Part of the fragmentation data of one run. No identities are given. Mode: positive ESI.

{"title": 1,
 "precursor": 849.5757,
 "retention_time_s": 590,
 "peak_mz": [115.0765, 157.1222, 511.2880, 678.5189, 805.5178, 826.5878, 827.0752, 827.5748, 845.5834, 845.6419, 846.5746, 847.1052, 847.6008, 849.5790],
 "rel": [7, 15, 8, 8, 8, 9, 7, 9, 8, 7, 13, 27, 30, 100]}

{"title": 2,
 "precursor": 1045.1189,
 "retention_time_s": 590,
 "peak_mz": [203.1377, 337.1108, 711.9716, 959.6432, 960.1402, 960.6649, 961.1638, 961.6708, 962.1712, 962.6757, 963.1735, 963.7025, 967.6385, 1040.6947],
 "rel": [3, 4, 3, 15, 14, 97, 100, 62, 25, 7, 8, 5, 3, 3]}

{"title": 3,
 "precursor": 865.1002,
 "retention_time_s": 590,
 "peak_mz": [99.0773, 157.1244, 337.1061, 860.5793, 860.9229, 861.2460, 861.7289, 861.9470, 862.1163, 862.6221, 862.7178, 863.1210, 863.5624, 865.1015],
 "rel": [10, 8, 8, 12, 9, 19, 12, 11, 14, 20, 8, 26, 13, 100]}

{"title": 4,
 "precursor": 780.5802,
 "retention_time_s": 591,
 "peak_mz": [87.0438, 117.0906, 186.1246, 325.2180, 389.2472, 438.2919, 467.3104, 496.3248, 505.3339, 525.3495, 583.3925, 583.8914, 621.4163, 679.4565],
 "rel": [74, 98, 82, 71, 96, 78, 79, 72, 84, 74, 77, 100, 78, 79]}

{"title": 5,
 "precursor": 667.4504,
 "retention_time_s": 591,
 "peak_mz": [81.0299, 247.1528, 267.1737, 273.1852, 287.1867, 291.2206, 365.1306, 621.4226, 648.1089, 648.4411, 664.4545, 665.4563, 665.5715, 667.4534],
 "rel": [14, 15, 15, 19, 13, 15, 45, 18, 26, 17, 31, 15, 48, 100]}

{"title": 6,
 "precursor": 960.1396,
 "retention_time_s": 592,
 "peak_mz": [87.0434, 117.0906, 505.3338, 563.3738, 621.4208, 679.4594, 737.5079, 853.5801, 937.1384, 937.6374, 957.1577, 957.6685, 958.1857, 960.1409],
 "rel": [8, 6, 7, 5, 8, 6, 8, 7, 11, 7, 24, 24, 50, 100]}

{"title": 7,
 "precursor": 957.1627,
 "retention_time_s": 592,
 "peak_mz": [87.0438, 99.0794, 117.0907, 175.1318, 233.1765, 447.2914, 505.3347, 621.4176, 679.4572, 737.5024, 853.5804, 937.1411, 937.6478, 957.1645],
 "rel": [76, 36, 42, 24, 23, 33, 36, 26, 31, 30, 25, 35, 32, 100]}

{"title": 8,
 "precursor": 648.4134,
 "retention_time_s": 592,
 "peak_mz": [81.0311, 87.0440, 101.0951, 117.0918, 305.8709, 325.2173, 337.1043, 338.1078, 380.2429, 389.2538, 438.2894, 447.2937, 563.3741, 621.4200],
 "rel": [11, 11, 13, 12, 15, 10, 100, 12, 11, 11, 13, 11, 13, 10]}

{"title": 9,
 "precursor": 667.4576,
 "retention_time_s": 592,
 "peak_mz": [87.0455, 115.0762, 365.1364, 366.1448, 380.2401, 648.1081, 648.4565, 648.7761, 664.4608, 665.4655, 665.5703, 665.6520, 665.8079, 667.4559],
 "rel": [7, 6, 6, 8, 5, 6, 6, 5, 7, 7, 15, 5, 5, 100]}

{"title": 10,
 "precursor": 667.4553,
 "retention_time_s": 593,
 "peak_mz": [117.0905, 119.0969, 175.1356, 244.1555, 302.2055, 325.2267, 331.2172, 365.1374, 389.2475, 648.1142, 664.4580, 665.4834, 665.5657, 667.4525],
 "rel": [13, 6, 9, 8, 8, 8, 7, 10, 7, 9, 9, 9, 16, 100]}

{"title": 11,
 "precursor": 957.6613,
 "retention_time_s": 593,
 "peak_mz": [87.0435, 99.0817, 117.0898, 563.3774, 621.4233, 679.4618, 737.5045, 795.5527, 853.5855, 936.6374, 937.1337, 937.6299, 954.6886, 957.6671],
 "rel": [49, 19, 16, 26, 18, 28, 22, 20, 26, 34, 24, 21, 21, 100]}

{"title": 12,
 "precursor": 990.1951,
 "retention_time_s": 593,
 "peak_mz": [102.1191, 117.0888, 157.1015, 796.5526, 853.5724, 959.6478, 960.6718, 961.1732, 966.1205, 986.6960, 987.2130, 987.7126, 988.6821, 990.1906],
 "rel": [6, 9, 9, 6, 7, 7, 6, 12, 6, 9, 17, 14, 58, 100]}

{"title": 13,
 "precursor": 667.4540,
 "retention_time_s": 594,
 "peak_mz": [117.0895, 175.1390, 215.1441, 267.1722, 285.8480, 302.2062, 648.1080, 648.4485, 660.4545, 664.4669, 665.1293, 665.5585, 665.9498, 667.4515],
 "rel": [4, 4, 4, 4, 4, 4, 3, 4, 4, 4, 7, 10, 8, 100]}

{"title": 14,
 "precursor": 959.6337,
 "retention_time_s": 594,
 "peak_mz": [87.0438, 157.1242, 505.3355, 621.4138, 679.4635, 737.5009, 853.5780, 936.6394, 937.1339, 937.6282, 938.1438, 957.1648, 957.6634, 959.6411],
 "rel": [13, 5, 8, 7, 8, 6, 7, 8, 8, 6, 5, 21, 27, 100]}

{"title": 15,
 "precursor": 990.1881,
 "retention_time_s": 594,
 "peak_mz": [117.0921, 186.1255, 505.3289, 677.4560, 679.4748, 853.6224, 961.1808, 986.1808, 986.6860, 987.2108, 987.7057, 988.2253, 988.6764, 990.1907],
 "rel": [4, 3, 4, 3, 3, 3, 5, 5, 8, 10, 16, 9, 41, 100]}

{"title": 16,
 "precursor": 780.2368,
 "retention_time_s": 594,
 "peak_mz": [99.0798, 117.0915, 233.1798, 389.2495, 438.2865, 438.7917, 447.2893, 467.3056, 467.8084, 496.3273, 525.3471, 679.4609, 737.4977, 777.5305],
 "rel": [76, 60, 69, 85, 85, 66, 77, 100, 60, 97, 60, 86, 87, 55]}

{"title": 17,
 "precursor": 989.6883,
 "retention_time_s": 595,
 "peak_mz": [233.1765, 337.1182, 447.2911, 619.3853, 737.5095, 795.5583, 902.6144, 960.6735, 961.1823, 986.2193, 986.6982, 987.2141, 987.7136, 989.6841],
 "rel": [3, 4, 3, 2, 3, 4, 3, 3, 3, 3, 8, 14, 21, 100]}

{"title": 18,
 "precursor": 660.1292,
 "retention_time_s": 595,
 "peak_mz": [89.0619, 115.0740, 175.1341, 247.1617, 409.2690, 437.2999, 467.3202, 496.8187, 621.4106, 657.1104, 657.4382, 657.7791, 658.1169, 658.4395],
 "rel": [21, 32, 17, 21, 22, 19, 18, 24, 18, 21, 100, 100, 83, 34]}

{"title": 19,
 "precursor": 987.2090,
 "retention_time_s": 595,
 "peak_mz": [115.0756, 157.1234, 503.3173, 505.3349, 679.4587, 795.5417, 853.5859, 874.5374, 902.6230, 984.4230, 984.6725, 984.7306, 985.2386, 987.2098],
 "rel": [20, 32, 19, 28, 19, 25, 40, 20, 29, 20, 26, 21, 25, 100]}

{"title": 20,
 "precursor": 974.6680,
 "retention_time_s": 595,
 "peak_mz": [99.0788, 101.0712, 159.1389, 175.1306, 215.1429, 322.2245, 621.4159, 737.5004, 951.6522, 952.1558, 970.6232, 972.1780, 972.6851, 974.6586],
 "rel": [11, 8, 9, 11, 12, 8, 11, 17, 8, 10, 9, 20, 19, 100]}

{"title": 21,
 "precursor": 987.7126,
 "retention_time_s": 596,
 "peak_mz": [76.0413, 87.0446, 175.1317, 233.1752, 389.2566, 563.3651, 621.4128, 737.4966, 795.5390, 911.6428, 969.6641, 986.0789, 986.1924, 987.7155],
 "rel": [19, 20, 24, 25, 49, 28, 40, 26, 38, 38, 20, 20, 76, 100]}

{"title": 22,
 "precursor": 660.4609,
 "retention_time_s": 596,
 "peak_mz": [175.1333, 273.1884, 313.1985, 379.2340, 389.2501, 447.2939, 496.3317, 505.3343, 657.1049, 657.4366, 657.7751, 658.1121, 658.4479, 658.7965],
 "rel": [18, 19, 11, 12, 22, 15, 11, 12, 18, 61, 100, 31, 24, 14]}

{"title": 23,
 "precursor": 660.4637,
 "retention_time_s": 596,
 "peak_mz": [99.0804, 101.0990, 117.0925, 175.1341, 186.1247, 233.1719, 247.8311, 267.1800, 467.3081, 657.4429, 657.5385, 657.7795, 658.1138, 658.4429],
 "rel": [17, 19, 25, 24, 32, 23, 32, 18, 19, 66, 18, 100, 69, 22]}

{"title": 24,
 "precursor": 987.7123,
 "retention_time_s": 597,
 "peak_mz": [99.0808, 115.0754, 117.0909, 337.1040, 563.3873, 621.4292, 679.4703, 737.5162, 795.5499, 853.5977, 983.7112, 985.7441, 986.2020, 987.7084],
 "rel": [18, 22, 16, 26, 18, 21, 28, 23, 17, 15, 16, 19, 33, 100]}

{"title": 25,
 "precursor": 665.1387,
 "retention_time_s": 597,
 "peak_mz": [81.0317, 117.0920, 215.1415, 244.1660, 267.1812, 273.1896, 305.8737, 331.2149, 438.2882, 447.2941, 505.3409, 563.3796, 621.4225, 663.4678],
 "rel": [74, 100, 70, 72, 52, 61, 56, 62, 62, 73, 90, 80, 85, 58]}

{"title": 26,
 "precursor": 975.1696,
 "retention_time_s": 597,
 "peak_mz": [81.0320, 101.0975, 117.0902, 175.1327, 244.1646, 389.2589, 621.4279, 677.4431, 737.5038, 853.5829, 854.5689, 951.6668, 972.6949, 975.1631],
 "rel": [11, 8, 10, 10, 11, 10, 11, 10, 9, 9, 9, 9, 19, 100]}

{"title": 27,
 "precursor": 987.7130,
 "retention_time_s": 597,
 "peak_mz": [99.0805, 117.0897, 175.1357, 447.2875, 563.3722, 621.4141, 737.4908, 795.5508, 853.5833, 911.6372, 985.2350, 985.7411, 986.2083, 987.7164],
 "rel": [23, 21, 24, 16, 19, 17, 23, 22, 24, 27, 21, 22, 40, 100]}

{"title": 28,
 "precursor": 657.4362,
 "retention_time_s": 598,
 "peak_mz": [87.0451, 117.0899, 157.1229, 247.8281, 267.1778, 273.1816, 286.8614, 363.9153, 389.2497, 400.2684, 438.2924, 496.3393, 563.3762, 657.4345],
 "rel": [40, 100, 52, 38, 55, 29, 28, 31, 34, 32, 29, 38, 28, 96]}

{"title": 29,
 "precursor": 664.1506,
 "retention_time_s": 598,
 "peak_mz": [81.0307, 99.0800, 117.0907, 175.1312, 186.1235, 215.1449, 267.1777, 325.2195, 364.2463, 389.2478, 447.2962, 467.3143, 563.3752, 621.4156],
 "rel": [48, 72, 100, 48, 52, 51, 57, 59, 48, 48, 65, 53, 59, 65]}

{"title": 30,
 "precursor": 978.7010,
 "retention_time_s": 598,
 "peak_mz": [87.0453, 117.0896, 215.1500, 233.1752, 244.1637, 563.3747, 795.5466, 952.1599, 952.6658, 974.6672, 975.1719, 975.6750, 976.1703, 976.6596],
 "rel": [13, 27, 8, 11, 9, 10, 9, 18, 9, 59, 100, 65, 45, 33]}

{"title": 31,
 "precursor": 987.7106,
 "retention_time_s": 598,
 "peak_mz": [87.0421, 99.0800, 117.0928, 563.3732, 621.4225, 679.4644, 795.5421, 796.5369, 853.5927, 984.7408, 985.2502, 985.7275, 986.1884, 987.7136],
 "rel": [13, 10, 9, 11, 17, 14, 18, 11, 13, 19, 12, 11, 46, 100]}

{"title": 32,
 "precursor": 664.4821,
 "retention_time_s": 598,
 "peak_mz": [81.0311, 117.0899, 175.1329, 233.1745, 267.1769, 389.2556, 409.2683, 438.2872, 447.2945, 467.3102, 496.3315, 505.3358, 563.3754, 621.4142],
 "rel": [44, 100, 77, 37, 55, 36, 41, 37, 72, 37, 35, 39, 51, 65]}

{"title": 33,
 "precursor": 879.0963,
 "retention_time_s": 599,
 "peak_mz": [563.3849, 638.0189, 786.0539, 826.5743, 855.5933, 856.0846, 875.1179, 875.5988, 875.7160, 876.1151, 876.3824, 876.6223, 877.1301, 879.0970],
 "rel": [7, 5, 6, 7, 13, 10, 7, 7, 7, 12, 7, 19, 24, 100]}

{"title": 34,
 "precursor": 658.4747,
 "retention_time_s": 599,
 "peak_mz": [81.0321, 99.0793, 117.0900, 186.1263, 244.1668, 247.8299, 248.1654, 267.1757, 400.2686, 487.3256, 496.3317, 563.3753, 621.4182, 622.4152],
 "rel": [41, 37, 100, 38, 28, 59, 33, 34, 24, 28, 30, 37, 25, 25]}

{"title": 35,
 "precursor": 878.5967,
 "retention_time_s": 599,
 "peak_mz": [157.1234, 337.1032, 783.5225, 822.2137, 855.5901, 856.0972, 856.5969, 874.0977, 874.5951, 874.9188, 876.1257, 876.2897, 876.6108, 878.5942],
 "rel": [7, 9, 7, 7, 14, 7, 10, 7, 8, 8, 20, 7, 28, 100]}

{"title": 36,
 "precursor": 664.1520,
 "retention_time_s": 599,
 "peak_mz": [99.0805, 117.0902, 175.1318, 186.1237, 233.1721, 247.8300, 267.1781, 305.8715, 389.2514, 409.2635, 438.2878, 447.2906, 467.3069, 505.3339],
 "rel": [45, 100, 52, 61, 46, 58, 54, 61, 60, 69, 68, 88, 53, 60]}

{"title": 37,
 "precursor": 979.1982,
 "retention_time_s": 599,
 "peak_mz": [87.0448, 117.0907, 175.1335, 186.1237, 233.1741, 273.1886, 302.2070, 331.2285, 389.2586, 621.4276, 974.6675, 975.1597, 975.6625, 976.1610],
 "rel": [25, 39, 36, 24, 35, 34, 19, 20, 21, 21, 59, 100, 53, 39]}

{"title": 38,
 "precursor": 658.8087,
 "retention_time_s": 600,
 "peak_mz": [81.0299, 99.0798, 117.0904, 175.1312, 233.1731, 247.8267, 389.2497, 409.2665, 438.2860, 447.2952, 467.3082, 467.8081, 496.3314, 505.3327],
 "rel": [58, 81, 100, 68, 66, 57, 80, 53, 69, 56, 81, 70, 50, 72]}

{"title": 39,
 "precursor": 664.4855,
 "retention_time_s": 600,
 "peak_mz": [81.0313, 117.0911, 175.1322, 186.1233, 244.1662, 247.8275, 267.1754, 273.1853, 305.8721, 380.2457, 389.2511, 447.2896, 467.3085, 505.3349],
 "rel": [61, 79, 79, 96, 62, 70, 100, 67, 63, 79, 85, 96, 74, 99]}

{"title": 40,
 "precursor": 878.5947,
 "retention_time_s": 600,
 "peak_mz": [157.1249, 351.7174, 670.9606, 783.5278, 845.0958, 855.5909, 856.0907, 856.5840, 874.1088, 874.6015, 876.1055, 876.2803, 876.6196, 878.5989],
 "rel": [10, 4, 4, 4, 5, 13, 6, 6, 7, 12, 13, 4, 31, 100]}

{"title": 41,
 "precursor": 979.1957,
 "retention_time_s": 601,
 "peak_mz": [87.0440, 117.0907, 157.1203, 175.1313, 233.1738, 273.1920, 302.2064, 447.2820, 621.4225, 795.5517, 974.6561, 975.1582, 975.6650, 976.1586],
 "rel": [59, 81, 33, 44, 45, 43, 48, 31, 41, 44, 48, 100, 71, 34]}

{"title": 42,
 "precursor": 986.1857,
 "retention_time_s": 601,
 "peak_mz": [87.0429, 117.0894, 175.1351, 447.2917, 621.4138, 622.4147, 679.4535, 680.4557, 737.5175, 795.5350, 853.5843, 966.1651, 969.6674, 986.1822],
 "rel": [75, 77, 40, 55, 95, 40, 48, 41, 56, 72, 80, 38, 41, 100]}

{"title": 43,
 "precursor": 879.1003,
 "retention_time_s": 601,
 "peak_mz": [87.0444, 157.1244, 233.1734, 337.1028, 467.3131, 613.4118, 668.1242, 855.5923, 876.1223, 876.6231, 877.1197, 877.3088, 877.5938, 879.0943],
 "rel": [9, 6, 5, 5, 8, 6, 5, 17, 23, 34, 19, 7, 8, 100]}

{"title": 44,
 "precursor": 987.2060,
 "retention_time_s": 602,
 "peak_mz": [87.0424, 99.0808, 117.0903, 389.2540, 505.3346, 563.3759, 621.4229, 679.4601, 737.5001, 795.5377, 796.5519, 853.5862, 911.6353, 987.2027],
 "rel": [19, 9, 13, 12, 14, 16, 14, 11, 12, 20, 12, 22, 14, 100]}

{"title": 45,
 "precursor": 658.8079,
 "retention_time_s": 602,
 "peak_mz": [81.0311, 87.0428, 99.0809, 117.0896, 175.1328, 215.1448, 228.8142, 267.1769, 389.2500, 409.2740, 438.2890, 447.2924, 467.3033, 621.4168],
 "rel": [86, 54, 74, 81, 100, 62, 54, 55, 60, 67, 68, 67, 65, 51]}

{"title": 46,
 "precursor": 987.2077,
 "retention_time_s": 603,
 "peak_mz": [87.0443, 505.3311, 621.4197, 679.4647, 737.5026, 795.5447, 853.5852, 911.6308, 965.6599, 966.1693, 969.6906, 984.7272, 985.2238, 987.2059],
 "rel": [22, 9, 11, 9, 10, 12, 11, 7, 8, 8, 8, 8, 10, 100]}

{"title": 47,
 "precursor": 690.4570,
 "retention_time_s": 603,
 "peak_mz": [99.0784, 115.0792, 342.2195, 666.7807, 667.4551, 667.7938, 668.1274, 668.4622, 673.1229, 679.4474, 686.7882, 687.1364, 687.4813, 687.8046],
 "rel": [13, 12, 13, 27, 100, 88, 95, 47, 13, 14, 29, 40, 41, 30]}

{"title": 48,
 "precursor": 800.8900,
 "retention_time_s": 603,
 "peak_mz": [87.0427, 315.2010, 343.8851, 473.2746, 668.1378, 713.9939, 727.0598, 744.2994, 783.5237, 783.8743, 784.1964, 797.5344, 798.5427, 800.8888],
 "rel": [38, 35, 38, 44, 31, 35, 32, 31, 53, 56, 50, 69, 32, 100]}

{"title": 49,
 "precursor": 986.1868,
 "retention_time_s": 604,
 "peak_mz": [87.0440, 117.0895, 175.1336, 447.2935, 505.3344, 563.3787, 621.4203, 679.4600, 737.5006, 795.5521, 796.5463, 966.1530, 983.6992, 986.1835],
 "rel": [22, 24, 15, 19, 25, 20, 36, 19, 24, 28, 16, 32, 17, 100]}

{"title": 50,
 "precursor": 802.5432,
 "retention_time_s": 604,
 "peak_mz": [87.0448, 101.0884, 229.1431, 317.8976, 554.3772, 667.7924, 668.1511, 784.1978, 799.5368, 799.6197, 799.9933, 800.5563, 800.8888, 802.5406],
 "rel": [13, 9, 13, 9, 10, 9, 9, 10, 14, 11, 10, 28, 40, 100]}

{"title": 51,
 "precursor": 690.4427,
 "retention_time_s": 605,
 "peak_mz": [117.0936, 259.8134, 667.4575, 667.7843, 668.1248, 668.4497, 686.4428, 686.8056, 687.1344, 687.4686, 687.8151, 688.1364, 688.8262, 690.4479],
 "rel": [13, 9, 64, 100, 61, 16, 16, 48, 59, 50, 9, 9, 12, 22]}

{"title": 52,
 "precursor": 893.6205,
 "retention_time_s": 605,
 "peak_mz": [87.0429, 579.4064, 667.4489, 783.5383, 783.8657, 842.2460, 873.5768, 889.6490, 890.7319, 891.1456, 891.6446, 891.7043, 891.9471, 893.6210],
 "rel": [11, 8, 8, 10, 8, 10, 7, 8, 10, 15, 30, 10, 8, 100]}

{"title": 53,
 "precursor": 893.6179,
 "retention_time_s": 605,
 "peak_mz": [115.0746, 175.1364, 206.1394, 215.1492, 330.2220, 467.3072, 505.3220, 615.4809, 668.1188, 814.5507, 889.6176, 891.1465, 891.6386, 893.6229],
 "rel": [7, 6, 6, 5, 6, 9, 7, 5, 8, 6, 8, 22, 16, 100]}

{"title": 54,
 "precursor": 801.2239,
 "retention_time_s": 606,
 "peak_mz": [87.0439, 99.0790, 157.1215, 253.1468, 783.5319, 783.8731, 784.2208, 787.2037, 795.5644, 797.5206, 799.2421, 799.3001, 799.5714, 801.2277],
 "rel": [100, 19, 19, 17, 22, 46, 23, 27, 18, 34, 25, 23, 32, 98]}

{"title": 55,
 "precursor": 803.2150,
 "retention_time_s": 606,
 "peak_mz": [99.0807, 267.1672, 305.8748, 429.2842, 466.3169, 783.5349, 783.8721, 784.2072, 800.5484, 800.8982, 801.2112, 801.2613, 801.5602, 803.2130],
 "rel": [11, 11, 11, 10, 11, 36, 44, 28, 48, 15, 24, 19, 38, 100]}

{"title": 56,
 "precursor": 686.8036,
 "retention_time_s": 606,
 "peak_mz": [117.0901, 244.1650, 417.2599, 561.3645, 612.9171, 643.4277, 667.4589, 667.7866, 668.1274, 668.4631, 670.2432, 683.4454, 684.4643, 686.8018],
 "rel": [25, 9, 7, 8, 8, 7, 38, 30, 19, 11, 8, 10, 10, 100]}

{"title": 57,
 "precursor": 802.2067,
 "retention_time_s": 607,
 "peak_mz": [87.0454, 99.0813, 117.0927, 175.1327, 244.1709, 467.3192, 505.3259, 583.3947, 783.5263, 795.5385, 798.9197, 799.5315, 800.5488, 802.2088],
 "rel": [23, 11, 16, 10, 10, 11, 9, 11, 17, 13, 11, 14, 35, 100]}

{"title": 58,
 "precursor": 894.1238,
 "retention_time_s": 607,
 "peak_mz": [117.0916, 150.9586, 223.0952, 534.3231, 569.0538, 783.5267, 843.9370, 890.6412, 890.7111, 890.9418, 891.1661, 891.6564, 892.1000, 894.1204],
 "rel": [8, 7, 6, 7, 6, 11, 7, 8, 8, 9, 9, 14, 11, 100]}

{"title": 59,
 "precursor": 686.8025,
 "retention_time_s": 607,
 "peak_mz": [99.0818, 117.0919, 244.1644, 337.0968, 505.3388, 667.4555, 667.7888, 668.1182, 668.4579, 679.8136, 683.4563, 684.4814, 685.1419, 686.8001],
 "rel": [5, 6, 6, 4, 5, 16, 13, 9, 5, 4, 6, 8, 7, 100]}

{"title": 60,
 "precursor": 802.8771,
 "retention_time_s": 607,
 "peak_mz": [81.0318, 87.0427, 115.0777, 186.1229, 296.1867, 344.2527, 783.5464, 784.2197, 795.5363, 800.5564, 800.8889, 801.2228, 801.2803, 802.8823],
 "rel": [6, 13, 6, 6, 7, 7, 9, 10, 7, 19, 30, 22, 9, 100]}

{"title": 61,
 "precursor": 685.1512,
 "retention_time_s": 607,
 "peak_mz": [81.0315, 115.0755, 117.0892, 175.1348, 186.1235, 325.2178, 367.1434, 667.4412, 667.7924, 677.4381, 679.4647, 681.4600, 683.4172, 683.4473],
 "rel": [58, 86, 61, 74, 54, 83, 75, 52, 100, 63, 65, 76, 57, 59]}

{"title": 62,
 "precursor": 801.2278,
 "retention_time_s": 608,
 "peak_mz": [87.0428, 175.1306, 306.2040, 409.2682, 563.3777, 621.4208, 701.9926, 783.5429, 783.8686, 784.2552, 797.5795, 798.5289, 799.5349, 801.2305],
 "rel": [47, 25, 17, 18, 17, 14, 15, 25, 29, 22, 17, 16, 25, 100]}

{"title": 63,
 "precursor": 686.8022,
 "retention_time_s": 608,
 "peak_mz": [81.0293, 267.1782, 337.1032, 342.2207, 344.9093, 389.2552, 667.4470, 667.7910, 668.1293, 668.4480, 684.4759, 684.8119, 685.1409, 686.8025],
 "rel": [5, 8, 5, 6, 5, 5, 7, 12, 9, 5, 11, 5, 6, 100]}

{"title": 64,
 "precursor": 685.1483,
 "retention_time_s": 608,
 "peak_mz": [87.0430, 117.0893, 175.1315, 233.1780, 247.8306, 267.1755, 287.2006, 305.8640, 365.1418, 409.2652, 667.4600, 667.7880, 679.4700, 680.4700],
 "rel": [61, 75, 48, 55, 89, 58, 52, 77, 55, 69, 100, 86, 76, 62]}

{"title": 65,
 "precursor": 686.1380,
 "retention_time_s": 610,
 "peak_mz": [81.0303, 87.0422, 117.0893, 175.1325, 186.1167, 233.1722, 267.1700, 305.8745, 447.2970, 667.4616, 667.7914, 683.3707, 684.4709, 686.1307],
 "rel": [22, 15, 30, 13, 12, 13, 14, 21, 13, 14, 12, 12, 31, 100]}

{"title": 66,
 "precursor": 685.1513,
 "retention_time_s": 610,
 "peak_mz": [99.0816, 117.0908, 175.1291, 186.1269, 273.1826, 302.2065, 305.8763, 337.1084, 438.3002, 447.2977, 496.3327, 667.4544, 680.4590, 683.5021],
 "rel": [56, 59, 57, 70, 71, 99, 100, 72, 71, 65, 57, 71, 65, 56]}

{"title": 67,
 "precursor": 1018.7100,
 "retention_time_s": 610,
 "peak_mz": [87.0425, 622.4334, 679.4881, 737.5051, 795.5463, 911.6475, 990.6846, 1014.2108, 1015.0275, 1015.2130, 1015.7245, 1016.2369, 1016.7326, 1018.7073],
 "rel": [8, 3, 3, 5, 4, 3, 4, 3, 3, 5, 8, 12, 12, 100]}

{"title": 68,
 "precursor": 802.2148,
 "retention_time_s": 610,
 "peak_mz": [81.0313, 87.0439, 117.0905, 145.0840, 186.1255, 203.1305, 574.8569, 783.8658, 799.2444, 799.5624, 799.8999, 800.2422, 800.5517, 802.2067],
 "rel": [9, 22, 10, 7, 8, 10, 8, 7, 10, 12, 11, 7, 38, 100]}

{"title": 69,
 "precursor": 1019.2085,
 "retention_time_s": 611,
 "peak_mz": [87.0423, 117.0907, 175.1327, 387.2368, 795.5545, 989.1525, 990.1869, 1015.2093, 1015.7123, 1016.2244, 1016.7382, 1017.2504, 1017.6912, 1019.2089],
 "rel": [9, 4, 4, 4, 4, 4, 6, 12, 9, 14, 18, 6, 75, 100]}

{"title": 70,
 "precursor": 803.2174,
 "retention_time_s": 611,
 "peak_mz": [87.0444, 99.0790, 467.8221, 783.8740, 784.2214, 784.5600, 795.5496, 799.5502, 800.5555, 800.8881, 801.0236, 801.2330, 801.5654, 803.2201],
 "rel": [12, 5, 6, 14, 11, 6, 6, 7, 17, 19, 6, 25, 37, 100]}

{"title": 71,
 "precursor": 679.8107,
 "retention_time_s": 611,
 "peak_mz": [175.1331, 233.1736, 247.8288, 337.1040, 338.1057, 365.1351, 366.1386, 367.1431, 467.3065, 676.7864, 677.1238, 677.4096, 677.4515, 677.7872],
 "rel": [4, 4, 4, 48, 12, 100, 27, 4, 4, 11, 21, 24, 13, 7]}

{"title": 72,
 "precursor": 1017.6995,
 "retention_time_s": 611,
 "peak_mz": [87.0433, 175.1322, 503.3262, 561.3572, 563.3655, 621.4143, 737.4835, 795.5576, 911.6245, 1014.2451, 1015.2090, 1015.6362, 1015.7175, 1017.6947],
 "rel": [20, 6, 6, 7, 12, 9, 8, 8, 6, 8, 10, 6, 16, 100]}

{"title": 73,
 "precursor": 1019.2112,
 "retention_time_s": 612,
 "peak_mz": [87.0440, 117.0892, 447.3028, 679.4600, 931.6240, 969.6743, 1015.2101, 1015.7128, 1016.2266, 1016.7313, 1017.2386, 1017.3702, 1017.7006, 1019.2099],
 "rel": [7, 6, 3, 3, 3, 3, 10, 11, 29, 14, 12, 3, 48, 100]}

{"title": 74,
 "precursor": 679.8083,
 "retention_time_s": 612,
 "peak_mz": [115.0737, 117.0903, 175.1363, 337.1049, 338.1043, 365.1363, 366.1413, 503.3184, 676.7836, 677.1257, 677.4097, 677.4525, 677.7900, 678.1179],
 "rel": [6, 5, 4, 53, 9, 100, 28, 4, 12, 20, 17, 16, 8, 4]}

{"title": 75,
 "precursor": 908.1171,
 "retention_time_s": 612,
 "peak_mz": [157.1209, 337.1014, 686.1486, 863.5936, 882.9692, 885.6367, 903.6142, 904.1115, 904.6245, 904.9537, 905.1422, 905.6465, 906.1428, 908.1165],
 "rel": [7, 8, 7, 9, 8, 7, 7, 11, 18, 8, 21, 36, 10, 100]}

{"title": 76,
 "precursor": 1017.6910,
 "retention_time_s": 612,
 "peak_mz": [87.0425, 117.0899, 176.1347, 233.1725, 505.3279, 736.5071, 737.5014, 931.1406, 969.6736, 995.1810, 995.6887, 1015.2081, 1015.7108, 1017.6903],
 "rel": [23, 10, 4, 5, 5, 4, 5, 4, 5, 5, 8, 19, 26, 100]}

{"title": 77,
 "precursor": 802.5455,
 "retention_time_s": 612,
 "peak_mz": [81.0319, 87.0442, 99.0802, 186.1224, 273.1936, 612.4060, 679.4493, 784.2245, 799.5123, 799.5616, 800.5557, 800.8815, 801.0139, 802.5429],
 "rel": [18, 19, 7, 6, 9, 6, 6, 6, 8, 6, 21, 36, 9, 100]}

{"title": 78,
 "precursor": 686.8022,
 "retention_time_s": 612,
 "peak_mz": [81.0314, 87.0440, 99.0802, 117.0903, 157.1230, 186.1237, 233.1734, 244.1658, 247.8286, 563.3777, 679.4706, 684.4715, 685.1428, 686.8016],
 "rel": [3, 4, 3, 5, 3, 4, 3, 3, 4, 3, 4, 3, 6, 100]}

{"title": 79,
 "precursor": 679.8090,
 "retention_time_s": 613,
 "peak_mz": [87.0438, 117.0903, 175.1341, 233.1722, 337.1053, 338.1085, 365.1350, 366.1390, 467.3091, 676.7885, 677.1181, 677.4054, 677.4534, 677.7949],
 "rel": [8, 10, 7, 6, 71, 11, 100, 23, 8, 22, 26, 9, 24, 6]}

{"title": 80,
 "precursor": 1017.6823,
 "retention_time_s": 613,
 "peak_mz": [87.0447, 99.0784, 117.0857, 621.4065, 737.5056, 738.5075, 994.6818, 995.1811, 1013.7332, 1014.7681, 1015.2198, 1015.7088, 1016.1285, 1017.6862],
 "rel": [18, 11, 7, 8, 9, 4, 8, 5, 5, 5, 24, 30, 6, 100]}

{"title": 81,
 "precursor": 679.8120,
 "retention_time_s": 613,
 "peak_mz": [117.0899, 175.1340, 337.1040, 338.1075, 365.1344, 366.1386, 389.2525, 409.2636, 438.2840, 447.2884, 676.7904, 677.1208, 677.4078, 677.4492],
 "rel": [8, 8, 44, 8, 100, 23, 7, 8, 7, 7, 19, 20, 26, 15]}

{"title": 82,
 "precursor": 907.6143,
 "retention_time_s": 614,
 "peak_mz": [157.1198, 226.9508, 337.0989, 885.1261, 885.6190, 903.1259, 903.6119, 904.1459, 904.6290, 905.1477, 905.6462, 905.7408, 906.0529, 907.6164],
 "rel": [11, 9, 7, 9, 6, 13, 12, 9, 17, 15, 23, 7, 6, 100]}

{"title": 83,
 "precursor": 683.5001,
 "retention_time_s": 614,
 "peak_mz": [81.0308, 117.0912, 186.1249, 273.1904, 337.1001, 338.1066, 365.1346, 366.1398, 389.2545, 447.2914, 563.3737, 621.4214, 679.4656, 680.4703],
 "rel": [64, 68, 75, 60, 71, 74, 90, 100, 63, 100, 65, 70, 84, 68]}

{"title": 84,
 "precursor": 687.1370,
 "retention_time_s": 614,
 "peak_mz": [99.0794, 117.0905, 186.1239, 233.1737, 267.1760, 305.8697, 306.2077, 447.2914, 505.3347, 684.4653, 684.8062, 685.1492, 685.4335, 687.1366],
 "rel": [2, 3, 3, 3, 4, 3, 2, 3, 2, 2, 4, 7, 17, 100]}

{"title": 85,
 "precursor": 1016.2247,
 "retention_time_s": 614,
 "peak_mz": [87.0432, 331.2131, 563.3762, 621.4080, 737.4931, 738.4998, 795.5404, 853.5844, 854.5889, 994.6705, 995.1955, 995.6852, 1014.2637, 1016.2378],
 "rel": [31, 13, 22, 16, 19, 12, 20, 12, 20, 15, 21, 12, 15, 100]}

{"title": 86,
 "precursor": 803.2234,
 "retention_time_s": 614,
 "peak_mz": [87.0442, 117.0919, 247.8203, 313.1996, 526.2628, 728.5293, 783.5297, 783.8668, 799.2075, 800.5585, 800.8845, 801.2259, 801.5703, 803.2187],
 "rel": [9, 12, 7, 6, 5, 5, 6, 5, 5, 6, 23, 20, 13, 100]}

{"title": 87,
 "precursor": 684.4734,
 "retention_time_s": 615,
 "peak_mz": [87.0429, 99.0810, 117.0910, 175.1309, 233.1755, 247.8291, 267.1793, 389.2495, 438.2878, 447.2916, 496.3334, 505.3320, 563.3789, 679.4615],
 "rel": [52, 50, 100, 55, 76, 54, 67, 59, 61, 55, 74, 68, 66, 68]}

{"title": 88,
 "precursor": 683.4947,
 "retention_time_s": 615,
 "peak_mz": [81.0307, 87.0437, 117.0886, 186.1245, 247.8327, 273.1866, 337.1008, 365.1353, 366.1394, 409.2632, 447.2918, 467.3102, 505.3354, 679.4586],
 "rel": [65, 67, 100, 55, 73, 59, 49, 82, 92, 60, 57, 64, 50, 61]}

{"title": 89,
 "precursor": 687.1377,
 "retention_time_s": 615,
 "peak_mz": [99.0805, 117.0909, 175.1322, 186.1235, 247.8275, 447.2946, 496.3315, 505.3328, 679.4638, 684.4717, 684.8046, 685.1485, 685.4357, 687.1370],
 "rel": [3, 3, 2, 3, 2, 2, 2, 2, 3, 2, 3, 4, 59, 100]}

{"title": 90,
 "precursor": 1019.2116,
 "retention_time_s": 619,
 "peak_mz": [563.3757, 679.4579, 737.5011, 795.5457, 853.5880, 911.6281, 995.1754, 1015.2047, 1015.7067, 1016.2286, 1016.7299, 1017.2318, 1017.6843, 1019.2108],
 "rel": [2, 2, 3, 3, 2, 2, 2, 2, 3, 11, 14, 8, 17, 100]}

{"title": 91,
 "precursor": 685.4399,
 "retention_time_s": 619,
 "peak_mz": [99.0802, 117.0910, 175.1330, 247.8299, 267.1775, 305.8750, 325.2206, 409.2683, 447.2929, 467.3105, 563.3759, 621.4215, 679.4666, 685.4382],
 "rel": [3, 3, 4, 3, 3, 3, 3, 3, 4, 3, 3, 3, 4, 100]}

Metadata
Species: Homo sapiens
Instrument: maXis
Preparation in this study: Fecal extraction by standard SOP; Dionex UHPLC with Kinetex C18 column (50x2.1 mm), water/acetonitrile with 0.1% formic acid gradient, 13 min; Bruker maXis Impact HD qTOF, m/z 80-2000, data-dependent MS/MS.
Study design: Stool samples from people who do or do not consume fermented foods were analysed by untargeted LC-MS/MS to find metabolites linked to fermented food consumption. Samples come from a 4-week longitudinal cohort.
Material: feces
Project: Danone fermentation study
